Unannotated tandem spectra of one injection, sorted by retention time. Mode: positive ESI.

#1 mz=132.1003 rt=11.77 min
86.094[100]
132.101[96]
120.023[4]
88.000[4]
86.071[4]
87.097[3]

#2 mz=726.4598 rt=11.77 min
685.436[100]
686.440[38]
184.073[13]
687.440[7]
264.269[2]

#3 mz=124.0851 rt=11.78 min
124.085[100]
116.967[2]
84.062[2]
115.961[2]
95.112[1]
102.951[1]

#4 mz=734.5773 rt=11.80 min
572.525[100]
184.072[58]
554.516[44]
573.527[36]
282.279[31]
732.551[26]
555.517[14]
264.269[13]
734.573[12]
536.500[10]
300.290[8]
574.533[8]
283.280[6]
265.252[5]
272.261[4]
318.301[3]
270.281[3]
185.078[3]

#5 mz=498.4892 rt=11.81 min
498.491[100]
300.288[42]
282.279[26]
301.293[15]
496.346[8]
480.481[7]
328.312[6]
252.259[5]
310.318[5]
227.222[5]
240.891[5]
188.041[4]
456.916[4]
281.312[4]
136.119[4]
302.143[4]
96.086[4]
302.216[4]

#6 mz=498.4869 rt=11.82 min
498.487[100]
300.292[26]
282.276[19]
184.070[10]
301.295[9]
270.281[7]
252.270[5]
304.232[5]
416.210[5]
263.128[4]
446.752[4]
496.345[4]
255.288[4]
283.280[4]
479.754[4]
242.250[3]
181.170[3]
124.044[3]

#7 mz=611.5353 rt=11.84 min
611.538[100]
115.084[27]
608.468[21]
351.302[17]
369.308[16]
184.070[14]
609.467[10]
387.316[8]
352.290[7]
609.348[7]
425.395[7]
237.223[6]
104.105[6]
426.395[6]
333.299[5]
357.309[5]
369.250[4]
116.067[4]

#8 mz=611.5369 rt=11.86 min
611.536[100]
115.084[19]
369.312[13]
351.299[13]
184.073[10]
352.291[10]
608.466[8]
609.474[8]
425.396[6]
357.311[5]
387.320[5]
370.314[5]
609.439[4]
237.223[4]
333.282[4]
481.390[4]
592.403[4]
116.084[3]

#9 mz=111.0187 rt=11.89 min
88.002[100]
98.004[52]
78.997[51]
97.008[20]
101.006[19]
109.015[17]
88.997[16]
111.015[16]
92.999[15]
99.008[14]

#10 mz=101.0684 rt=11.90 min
101.068[100]
74.934[4]

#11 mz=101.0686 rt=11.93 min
101.068[100]
89.001[11]
98.004[8]

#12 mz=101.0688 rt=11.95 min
101.068[100]
98.003[7]

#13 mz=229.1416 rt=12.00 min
229.139[100]
145.959[14]
211.122[14]
224.874[14]
165.955[13]
186.939[12]
186.976[10]
120.973[9]
187.121[8]
184.867[7]
172.110[5]

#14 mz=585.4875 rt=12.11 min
585.492[100]
583.474[47]
583.427[24]
145.101[24]
133.100[14]
582.459[13]
313.269[12]
305.250[11]
149.093[11]
582.503[11]
546.478[10]
583.385[10]
569.492[10]
265.218[9]
516.407[9]
279.228[9]
269.059[9]
523.431[8]

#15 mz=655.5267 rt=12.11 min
655.521[100]
653.476[9]
618.524[9]
617.544[7]
346.255[7]
652.464[6]
653.526[6]
83.083[5]
574.543[5]
149.130[5]
119.086[4]
527.488[4]
166.973[4]
322.338[4]
331.271[3]
349.154[3]
469.124[3]
549.561[3]

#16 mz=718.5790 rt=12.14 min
184.073[100]
556.531[89]
557.535[41]
538.521[37]
282.280[21]
520.507[12]
718.570[12]
539.522[10]
185.077[9]
300.289[9]
663.467[8]
264.266[8]
301.301[5]
495.263[4]
265.254[4]
318.300[4]
715.394[3]
226.794[3]

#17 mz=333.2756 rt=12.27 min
333.278[100]
324.716[8]
205.099[8]
163.107[7]
222.049[7]
326.910[7]
312.189[7]
134.089[6]
240.261[6]
331.322[5]
288.203[5]
132.066[5]
245.042[5]
214.135[4]
295.149[4]
329.147[4]
262.825[3]

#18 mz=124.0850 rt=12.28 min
124.085[100]
115.964[1]
78.030[1]

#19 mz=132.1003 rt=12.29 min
132.099[100]
86.094[58]
121.963[20]
88.004[8]
120.022[4]

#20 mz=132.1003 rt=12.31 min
132.098[100]
86.094[75]
78.997[8]
87.086[7]
111.021[5]
121.966[5]

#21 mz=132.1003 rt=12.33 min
132.100[100]
86.094[51]
120.024[7]
98.004[6]
122.964[5]

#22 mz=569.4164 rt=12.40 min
569.416[100]
191.106[8]
262.155[7]
567.442[7]
567.396[5]
300.289[5]
566.548[4]
282.282[4]
566.417[4]
219.137[3]
554.508[3]
203.140[3]
318.214[3]
201.145[3]
149.093[3]
264.271[2]
290.216[2]
451.331[2]

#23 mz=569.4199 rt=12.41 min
569.420[100]
290.186[11]
567.441[7]
262.152[6]
567.398[5]
137.133[4]
397.359[4]
310.318[4]
318.305[4]
567.471[4]
191.103[4]
311.292[4]
189.162[3]
553.484[3]
225.139[3]
180.109[3]
247.135[3]
300.285[3]

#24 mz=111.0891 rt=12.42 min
97.008[100]
111.088[74]
106.012[27]
88.001[25]
101.906[21]
98.003[19]
84.985[13]

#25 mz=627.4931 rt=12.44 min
625.480[100]
627.492[62]
625.550[44]
624.469[17]
115.083[9]
365.318[8]
383.326[7]
346.245[4]
366.318[3]
331.254[3]
607.466[3]
366.303[3]
610.500[2]
608.473[2]

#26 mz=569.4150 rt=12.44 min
569.417[100]
191.106[10]
290.184[9]
164.918[7]
567.405[7]
282.274[6]
566.517[4]
555.440[4]
247.241[3]
554.523[3]
300.288[3]
566.433[3]
254.250[3]
150.100[2]
239.238[2]
285.317[2]
346.150[2]
138.062[2]

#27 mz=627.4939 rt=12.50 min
625.478[100]
627.495[79]
625.547[27]
624.468[11]
115.086[7]
365.316[4]
383.332[4]
609.493[4]
607.466[3]
346.251[3]
345.238[2]
318.211[2]
610.482[2]

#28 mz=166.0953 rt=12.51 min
166.096[100]
124.085[31]
120.077[14]
148.086[14]
83.057[10]
125.067[9]
138.099[9]

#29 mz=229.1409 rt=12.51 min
229.140[100]
145.951[12]
189.118[12]
165.963[7]
119.971[7]
186.984[6]
188.112[5]
149.067[5]
144.990[4]
188.904[3]

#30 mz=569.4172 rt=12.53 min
569.416[100]
567.433[5]
290.180[4]
219.100[4]
191.100[4]
567.500[3]
203.142[2]
291.183[2]
566.375[2]
549.436[2]
485.420[2]
292.313[2]
437.312[2]
439.207[2]
172.966[2]
209.063[2]
279.235[2]
566.568[2]

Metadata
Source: Mus musculus
MS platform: maXis
Preparation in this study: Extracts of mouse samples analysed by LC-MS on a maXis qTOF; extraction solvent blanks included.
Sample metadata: model: MUP-uPA; genotype: Iga knockout
Dataset: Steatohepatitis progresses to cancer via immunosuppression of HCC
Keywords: HCC, NAFLD, NASH
MassIVE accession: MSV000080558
